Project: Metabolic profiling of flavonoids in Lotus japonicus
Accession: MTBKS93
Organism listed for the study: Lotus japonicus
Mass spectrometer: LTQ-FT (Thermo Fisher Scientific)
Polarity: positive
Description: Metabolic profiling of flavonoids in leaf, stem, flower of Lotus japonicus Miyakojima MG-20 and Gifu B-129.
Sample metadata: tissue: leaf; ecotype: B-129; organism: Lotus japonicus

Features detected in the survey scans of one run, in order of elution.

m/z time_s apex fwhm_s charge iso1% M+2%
433.113 2160 1.2e4 17 1 30 -
304.641 2163 9.7e3 31 - - -
343.090 2163 8.3e3 13 - - -
575.176 2164 2.4e4 13 1 30 -
615.168 2164 2.3e4 13 1 33 -
249.206 2165 1.9e4 9 - - -
309.997 2165 1.9e4 6 - - -
932.430 2167 1.5e4 20 - - -
1049.108 2167 1.0e4 6 - - -
235.180 2168 2.4e4 13 - - -
983.506 2168 1.3e4 12 2 72 -
799.014 2168 9.2e3 13 - - -
799.215 2168 9.1e3 12 - - -
594.181 2169 2.7e4 19 - - -
839.388 2169 2.4e4 22 - - -
763.446 2169 1.3e4 18 - - -
599.137 2169 1.3e4 19 1 40 -
983.757 2169 1.2e4 13 - - -
762.899 2169 1.1e4 15 - - -
271.188 2170 2.6e4 26 1 14 -
1048.983 2170 1.2e4 15 - - -
973.317 2170 1.2e4 8 1 47 -
1048.858 2170 1.0e4 27 - - -
763.172 2171 2.1e4 11 - - -
839.188 2171 2.0e4 25 2 88 -
309.998 2171 2.0e4 13 - - -
932.319 2171 1.8e4 9 - - -
839.088 2171 1.6e4 4 2 87 -
932.208 2171 1.5e4 5 3 113 -
559.144 2171 1.1e4 16 - - -
932.765 2171 1.1e4 12 - - -
839.288 2172 2.6e4 18 - - -
763.263 2172 1.7e4 14 - - -
695.229 2172 1.2e4 10 1 33 -
1127.334 2173 2.3e4 11 1 58 25
249.206 2173 1.7e4 17 1 21 -
589.155 2173 9.1e3 18 - - -
839.489 2174 2.2e4 18 - - -
763.081 2174 2.0e4 11 - - -
763.354 2174 1.7e4 14 - - -
669.562 2174 8.1e3 8 2 76 -
839.790 2174 7.7e3 13 - - -
271.188 2175 2.6e4 13 1 18 -
838.987 2175 8.7e3 6 - - -
669.812 2175 8.0e3 10 - - -
762.990 2176 1.7e4 22 - - -
831.877 2176 8.6e3 9 - - -
932.653 2177 1.2e4 12 - - -
970.187 2177 1.1e4 5 - - -
235.180 2178 2.2e4 7 - - -
475.217 2178 1.5e4 11 - - -
314.122 2178 1.0e4 10 - - -
932.876 2178 9.3e3 6 - - -
629.147 2179 1.3e4 20 - - -
1048.733 2179 1.2e4 7 - - -
457.207 2179 1.0e4 8 - - -
624.192 2179 2.5e4 19 - - -
308.000 2179 2.3e4 40 - - -
970.020 2179 9.8e3 9 2 75 -
831.590 2179 7.8e3 10 - - -
492.235 2180 1.0e4 11 1 20 -
297.096 2180 9.0e3 5 - - -
831.733 2181 8.2e3 12 - - -
731.230 2182 1.2e4 10 2 93 -
319.075 2183 1.3e4 5 - - -
855.236 2183 9.7e3 11 1 50 -
405.210 2183 9.0e3 19 2 42 -
661.144 2184 2.2e4 15 - - -
706.119 2184 1.8e4 12 - - -
509.131 2184 1.6e4 10 2 55 -
697.171 2184 1.6e4 12 1 36 -
309.097 2184 1.4e4 13 - - -
691.154 2184 1.2e4 12 - - -
719.116 2184 9.9e3 10 - - -
736.317 2184 9.5e3 9 - - -
625.195 2184 8.6e3 14 - - -
349.085 2184 7.8e3 12 - - -
344.134 2185 2.5e4 12 - - -
987.243 2185 2.2e4 14 1 49 -
741.272 2185 1.5e4 11 1 66 -
746.235 2185 1.4e4 9 2 80 -
1041.223 2185 1.0e4 5 - - -
716.225 2185 8.3e3 9 - - -
335.053 2185 7.6e3 17 - - -
677.165 2186 1.8e4 12 1 40 -
1003.216 2186 1.7e4 12 1 54 31
1033.226 2186 1.6e4 10 1 67 -
643.173 2186 1.4e4 12 - - -
380.032 2186 1.4e4 73 - - -
645.165 2186 1.2e4 13 1 26 -
647.155 2187 2.0e4 17 1 37 -
304.641 2187 1.6e4 26 2 26 -
689.105 2187 1.6e4 14 - - -
667.161 2187 1.5e4 17 1 34 -
676.108 2187 1.4e4 18 - - -
810.391 2187 1.4e4 450 - - -
405.208 2187 1.1e4 70 - - -
1011.211 2187 1.1e4 13 - - -
805.220 2187 1.0e4 9 2 104 -
1017.254 2187 1.0e4 11 - - -
820.225 2187 1.0e4 9 2 76 -
790.214 2187 9.3e3 14 - - -
405.459 2187 7.7e3 23 - - -
726.260 2188 1.2e4 9 - - -
731.215 2188 9.7e3 8 - - -
379.038 2188 8.0e3 41 - - -
575.176 2189 2.0e4 14 1 32 -
956.338 2189 1.3e4 8 1 31 -
763.081 2189 1.0e4 10 - - -
311.995 2189 9.1e3 19 - - -
839.088 2189 7.9e3 9 - - -
810.893 2190 1.2e4 163 - - -
973.205 2190 1.2e4 14 - - -
957.233 2191 2.6e4 19 1 48 18
790.717 2191 1.1e4 11 - - -
681.166 2191 9.5e3 8 - - -
320.082 2192 1.4e4 12 1 26 -
858.376 2192 1.2e4 9 - - -
981.200 2192 1.2e4 13 - - -
655.198 2192 1.1e4 10 - - -
775.210 2192 8.4e3 9 2 128 -
271.188 2193 1.7e4 7 - - -
1431.475 2193 1.2e4 8 1 68 43
711.213 2194 1.2e4 6 - - -
716.242 2194 9.4e3 8 - - -
617.144 2195 2.8e4 10 1 34 -
615.155 2195 1.5e4 14 1 36 -
821.105 2195 1.2e4 9 - - -
970.579 2195 9.5e3 8 - - -
405.459 2195 7.8e3 5 - - -
594.182 2196 2.6e4 8 1 27 -
659.095 2196 2.0e4 8 1 26 -
646.098 2196 1.9e4 9 - - -
637.151 2196 1.7e4 7 - - -
556.192 2196 8.6e3 10 - - -
1049.346 2197 2.1e4 13 1 51 -
821.339 2197 1.9e4 8 - - -
821.416 2197 9.4e3 7 - - -
760.205 2197 8.5e3 6 - - -
640.223 2198 2.5e4 23 1 37 -
605.186 2198 1.3e4 8 - - -
889.782 2198 1.3e4 12 - - -
235.180 2199 2.2e4 12 - - -
762.887 2199 2.0e4 9 - - -
249.206 2199 1.9e4 26 - - -
889.532 2199 1.6e4 7 - - -
821.183 2199 1.6e4 14 - - -
889.615 2199 1.2e4 17 - - -
929.179 2199 1.0e4 6 - - -
610.301 2199 7.6e3 6 - - -
1221.245 2200 9.1e3 8 - - -
970.215 2200 7.7e3 9 - - -
1176.306 2201 2.5e4 5 - - -
434.109 2201 1.8e4 5 - - -
711.961 2201 1.6e4 8 - - -
1211.252 2201 1.6e4 6 - - -
821.570 2201 1.5e4 13 - - -
1177.812 2201 1.3e4 21 - - -
746.188 2201 8.5e3 5 - - -
762.815 2202 2.4e4 14 - - -
711.827 2202 1.3e4 10 - - -
579.121 2202 1.0e4 18 - - -
820.979 2203 1.0e4 16 - - -
308.000 2204 2.3e4 10 - - -
309.998 2204 2.2e4 42 - - -
290.589 2204 2.1e4 14 - - -
290.588 2204 2.1e4 12 - - -
667.589 2204 1.1e4 8 - - -
617.127 2204 1.1e4 24 - - -
762.456 2204 9.2e3 13 - - -
821.261 2205 1.8e4 21 - - -
380.032 2205 1.4e4 12 - - -
290.093 2205 1.1e4 13 - - -
1309.460 2205 1.1e4 10 - - -
1304.396 2205 1.1e4 10 - - -
311.995 2205 8.6e3 14 - - -
582.167 2205 8.5e3 13 - - -
300.578 2205 8.0e3 24 - - -
584.015 2205 7.7e3 12 - - -
590.151 2205 7.5e3 21 - - -
216.555 2206 2.6e4 15 2 39 -
579.200 2206 2.3e4 13 1 52 15
433.102 2206 2.0e4 15 - - -
362.612 2206 1.5e4 13 2 70 -
1164.406 2206 1.2e4 11 - - -
480.984 2206 1.1e4 14 - - -
478.986 2206 1.1e4 13 - - -
871.260 2206 9.9e3 13 - - -
1472.435 2206 8.6e3 13 - - -
579.106 2206 7.5e3 13 - - -
762.672 2207 2.8e4 5 - - -
249.206 2207 1.5e4 5 - - -
821.494 2207 1.5e4 5 - - -
435.644 2207 9.0e3 10 - - -
308.001 2208 2.4e4 9 - - -
1310.463 2208 8.7e3 8 - - -
362.615 2209 2.8e4 15 - - -
1303.393 2209 1.1e4 13 - - -
1449.450 2209 1.1e4 11 - - -
300.577 2209 8.1e3 22 - - -
821.416 2210 1.9e4 10 - - -
1163.402 2210 1.8e4 11 - - -
762.743 2210 1.8e4 11 - - -
821.338 2210 1.3e4 8 - - -
579.212 2210 1.1e4 11 - - -
725.197 2210 9.7e3 11 - - -
579.229 2210 8.3e3 12 - - -
435.121 2211 1.6e4 14 - - -
726.213 2211 1.5e4 14 - - -
1325.374 2211 1.5e4 16 1 57 -
747.211 2211 1.3e4 6 - - -
579.225 2211 7.8e3 15 - - -
818.982 2212 2.5e4 11 1 34 -
812.991 2212 1.7e4 19 - - -
249.206 2212 1.6e4 8 - - -
583.983 2213 8.8e3 9 - - -
584.000 2213 8.1e3 8 - - -
1465.390 2214 2.0e4 9 2 157 -
1219.248 2214 1.7e4 12 1 63 82
711.961 2214 1.5e4 9 - - -
889.699 2214 1.3e4 8 - - -
711.894 2214 1.1e4 4 - - -
1015.322 2214 1.1e4 9 1 67 -
889.177 2214 8.5e3 8 - - -
1211.253 2215 2.4e4 11 1 44 -
589.666 2215 1.1e4 8 2 96 -
956.339 2215 1.1e4 7 1 54 -
821.185 2215 1.0e4 8 - - -
589.650 2215 9.5e3 20 - - -
676.127 2215 8.9e3 8 - - -
589.660 2216 1.8e4 22 2 62 -
615.168 2217 2.2e4 9 - - -
216.557 2217 1.5e4 4 - - -
569.085 2217 1.2e4 12 - - -
598.144 2217 1.1e4 10 - - -
618.658 2218 2.5e4 10 2 71 -
888.229 2218 2.3e4 10 2 72 -
575.176 2218 1.7e4 10 1 32 -
715.143 2218 1.5e4 12 1 50 -
601.140 2218 1.5e4 25 1 25 -
723.137 2219 1.5e4 13 1 30 57
811.331 2219 1.5e4 15 - - -
811.485 2219 1.3e4 19 - - -
625.155 2219 1.1e4 7 - - -
674.131 2219 9.9e3 12 - - -
577.080 2219 9.4e3 13 - - -
699.265 2219 9.0e3 7 - - -
249.206 2220 1.6e4 4 - - -
703.287 2220 9.9e3 15 - - -
519.207 2220 8.3e3 7 - - -
753.594 2221 2.4e4 17 - - -
878.774 2221 1.2e4 12 - - -
971.242 2221 1.2e4 8 1 46 -
703.421 2221 1.0e4 14 - - -
753.809 2221 8.8e3 29 - - -
475.217 2221 8.5e3 8 - - -
811.176 2222 1.0e4 5 - - -
958.934 2222 1.0e4 4 - - -
721.233 2222 9.7e3 8 - - -
756.270 2222 7.9e3 10 - - -
811.404 2223 2.3e4 7 - - -
249.206 2223 1.6e4 4 - - -
811.870 2223 9.0e3 13 - - -
645.179 2224 2.5e4 12 - - -
753.665 2224 2.0e4 14 - - -
811.640 2224 1.4e4 9 - - -
703.221 2224 1.3e4 6 3 70 -
858.376 2224 9.2e3 10 - - -
811.716 2224 8.6e3 14 - - -
753.880 2224 8.1e3 13 - - -
659.520 2224 7.9e3 15 - - -
753.451 2225 2.0e4 8 - - -
811.562 2225 1.4e4 4 - - -
821.339 2225 1.1e4 8 - - -
879.108 2225 1.1e4 13 - - -
703.488 2225 9.7e3 19 - - -
703.354 2225 9.3e3 15 - - -
405.208 2225 8.5e3 30 2 27 -
878.941 2226 1.2e4 7 - - -
609.181 2227 2.2e4 7 1 25 -
878.857 2227 1.2e4 14 3 102 -
308.001 2228 2.2e4 16 - - -
879.024 2229 1.2e4 8 - - -
837.153 2230 8.0e3 9 - - -
805.216 2231 2.8e4 10 1 43 19
753.522 2231 1.8e4 13 - - -
581.150 2231 1.7e4 8 1 25 -
811.253 2231 1.5e4 5 - - -
751.265 2231 1.2e4 10 1 39 -
879.276 2231 1.1e4 9 - - -
753.379 2231 1.1e4 18 2 105 -
791.257 2231 8.6e3 11 - - -
308.000 2232 1.9e4 10 - - -
811.793 2232 9.1e3 4 - - -
786.302 2233 1.6e4 8 1 36 -
1015.321 2233 1.2e4 10 1 57 -
249.206 2234 2.1e4 10 - - -
711.725 2234 8.3e3 13 - - -
753.736 2235 1.7e4 9 - - -
643.370 2235 1.3e4 9 3 91 -
309.998 2237 2.1e4 12 - - -
453.173 2237 1.6e4 9 1 21 -
711.223 2237 1.4e4 21 3 155 -
878.940 2237 1.1e4 10 - - -
652.281 2237 9.7e3 13 - - -
448.218 2237 7.6e3 8 - - -
853.266 2238 2.6e4 11 - - -
711.307 2238 2.3e4 21 - - -
1073.564 2238 1.2e4 10 2 127 -
235.180 2238 1.9e4 6 1 28 -
775.697 2238 1.4e4 8 - - -
644.312 2238 1.4e4 8 - - -
594.181 2238 1.3e4 14 1 24 -
656.591 2238 1.3e4 7 - - -
739.257 2238 1.1e4 16 - - -
699.264 2238 1.1e4 17 - - -
775.606 2238 9.2e3 12 - - -
1066.956 2238 7.8e3 14 - - -
853.466 2240 2.7e4 16 - - -
775.788 2240 2.7e4 13 - - -
649.268 2240 2.4e4 8 1 26 -
1066.706 2240 1.4e4 8 - - -
1218.661 2240 1.1e4 12 - - -
624.192 2240 1.1e4 11 - - -
734.301 2240 9.5e3 18 - - -
853.066 2240 8.8e3 6 - - -
776.152 2241 2.1e4 8 - - -
853.567 2241 1.9e4 13 - - -
1066.330 2241 1.5e4 8 2 67 -
711.641 2241 1.3e4 14 - - -
853.767 2241 1.1e4 15 - - -
948.407 2242 1.6e4 13 - - -
1066.580 2242 1.5e4 11 - - -
711.140 2242 1.5e4 6 3 117 -
656.745 2242 1.4e4 13 - - -
947.850 2242 1.2e4 8 3 212 -
711.056 2242 1.0e4 9 - - -
304.642 2242 7.7e3 23 - - -
711.390 2243 2.7e4 12 - - -
948.072 2243 2.1e4 11 - - -
947.961 2243 1.6e4 12 3 123 -
1066.204 2243 1.5e4 9 - - -
1219.092 2243 9.4e3 6 - - -
1218.948 2243 8.8e3 10 - - -
249.206 2244 1.8e4 11 - - -
380.032 2244 1.7e4 299 - - -
853.165 2244 1.5e4 9 2 119 -
1118.721 2244 1.4e4 113 - - -
1218.805 2244 1.4e4 12 - - -
776.244 2244 1.3e4 12 - - -
753.594 2244 1.2e4 11 - - -
540.947 2244 1.1e4 14 - - -
703.287 2244 8.9e3 8 - - -
654.297 2244 1.9e4 9 1 34 -
656.668 2244 1.6e4 8 - - -
983.338 2244 9.9e3 14 1 58 -
1159.363 2244 8.6e3 11 1 66 -
775.879 2245 2.2e4 18 - - -
659.252 2245 1.8e4 10 1 31 -
656.514 2245 1.1e4 10 - - -
308.001 2246 2.2e4 32 - - -
1066.455 2246 2.2e4 4 - - -
656.822 2246 1.2e4 14 - - -
360.617 2247 1.6e4 9 2 25 -
559.181 2247 1.5e4 8 1 33 -
1218.517 2247 8.0e3 11 - - -
405.209 2247 8.0e3 28 - - -
717.117 2247 8.0e3 10 - - -
344.134 2248 2.7e4 11 1 19 -
707.127 2248 2.4e4 10 - - -
589.191 2248 1.9e4 10 1 36 -
378.136 2248 1.5e4 10 2 36 -
360.614 2248 7.9e3 9 2 37 -
540.612 2249 1.4e4 15 - - -
304.641 2249 1.0e4 52 2 32 -
509.131 2249 8.4e3 9 2 58 -
717.169 2250 8.3e3 14 1 40 -
359.131 2251 1.9e4 13 - - -
656.668 2251 1.1e4 5 - - -
776.335 2251 1.0e4 16 - - -
249.206 2252 1.9e4 15 - - -
354.176 2252 1.6e4 14 1 16 -
689.279 2253 1.1e4 16 1 41 -
667.297 2254 2.7e4 11 1 39 -
738.280 2255 7.7e3 18 1 60 -
327.107 2256 2.5e4 6 - - -
601.153 2256 9.3e3 9 - - -
405.208 2256 8.4e3 15 2 43 -
405.459 2256 7.5e3 19 - - -
585.229 2257 9.9e3 10 - - -
328.110 2258 1.1e4 4 - - -
635.197 2258 7.9e3 13 - - -
498.292 2259 1.3e4 13 1 32 -
590.184 2259 9.6e3 9 - - -
346.081 2260 1.1e4 6 - - -
697.172 2261 1.3e4 10 1 33 -
758.287 2261 1.2e4 7 - - -
1017.255 2262 2.6e4 9 1 53 21
677.166 2262 2.2e4 9 1 33 -
706.120 2262 1.7e4 9 - - -
